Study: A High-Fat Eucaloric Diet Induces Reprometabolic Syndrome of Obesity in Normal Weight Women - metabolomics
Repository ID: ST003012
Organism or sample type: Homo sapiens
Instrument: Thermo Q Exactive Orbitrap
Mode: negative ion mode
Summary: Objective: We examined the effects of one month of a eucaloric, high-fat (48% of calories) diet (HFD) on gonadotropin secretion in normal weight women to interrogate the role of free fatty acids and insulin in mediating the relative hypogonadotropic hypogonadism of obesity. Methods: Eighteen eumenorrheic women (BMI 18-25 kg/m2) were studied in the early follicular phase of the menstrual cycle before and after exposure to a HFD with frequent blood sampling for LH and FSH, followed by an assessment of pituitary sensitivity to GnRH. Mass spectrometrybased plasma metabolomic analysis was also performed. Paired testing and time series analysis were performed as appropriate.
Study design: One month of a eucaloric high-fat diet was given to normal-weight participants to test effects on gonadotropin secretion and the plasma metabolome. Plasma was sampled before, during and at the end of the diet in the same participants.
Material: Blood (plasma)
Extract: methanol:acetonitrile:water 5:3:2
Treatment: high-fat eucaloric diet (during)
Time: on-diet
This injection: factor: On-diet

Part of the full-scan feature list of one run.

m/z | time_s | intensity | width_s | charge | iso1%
854.590 | 132 | 7.4e4 | 20 | - | -
830.593 | 132 | 5.8e4 | 18 | - | -
750.545 | 132 | 5.5e4 | 8 | - | -
701.535 | 132 | 5.3e4 | 3 | - | -
168.077 | 132 | 5.2e4 | 2 | - | -
221.067 | 132 | 5.1e4 | 2 | - | -
373.260 | 132 | 4.9e4 | 3 | - | -
223.134 | 133 | 6.5e4 | 1 | - | -
255.197 | 133 | 1.8e5 | 8 | - | -
445.369 | 133 | 9.1e4 | 7 | - | -
407.283 | 133 | 8.7e4 | 20 | - | -
431.319 | 133 | 7.6e4 | 2 | - | -
323.223 | 133 | 7.1e4 | 4 | - | -
411.385 | 133 | 1.0e5 | 5 | - | -
307.203 | 133 | 6.2e4 | 13 | - | -
257.176 | 133 | 3.2e5 | 2 | - | -
315.254 | 133 | 1.1e5 | 5 | - | -
451.307 | 133 | 6.3e4 | 2 | - | -
223.028 | 133 | 6.0e4 | 4 | - | -
105.044 | 134 | 4.1e5 | 4 | - | -
96.055 | 134 | 2.8e5 | 4 | - | -
354.203 | 134 | 1.3e5 | 10 | - | -
368.218 | 134 | 8.4e4 | 16 | - | -
867.596 | 134 | 2.4e5 | 20 | - | -
299.223 | 134 | 9.0e4 | 4 | - | -
158.035 | 134 | 6.3e4 | 3 | - | -
164.065 | 134 | 5.0e4 | 3 | - | -
477.344 | 134 | 2.3e5 | 2 | - | -
239.126 | 134 | 1.8e5 | 2 | - | -
353.209 | 134 | 1.4e5 | 14 | - | -
579.412 | 134 | 1.3e5 | 2 | - | -
253.142 | 134 | 1.1e5 | 2 | - | -
453.323 | 134 | 9.9e4 | 3 | - | -
481.354 | 134 | 7.2e4 | 4 | - | -
450.297 | 134 | 7.1e4 | 7 | - | -
345.283 | 134 | 6.4e4 | 5 | - | -
221.154 | 135 | 4.0e5 | 2 | 1 | 15
501.435 | 135 | 2.1e5 | 2 | - | -
129.045 | 135 | 7.5e4 | 7 | - | -
160.087 | 135 | 5.8e4 | 2 | - | -
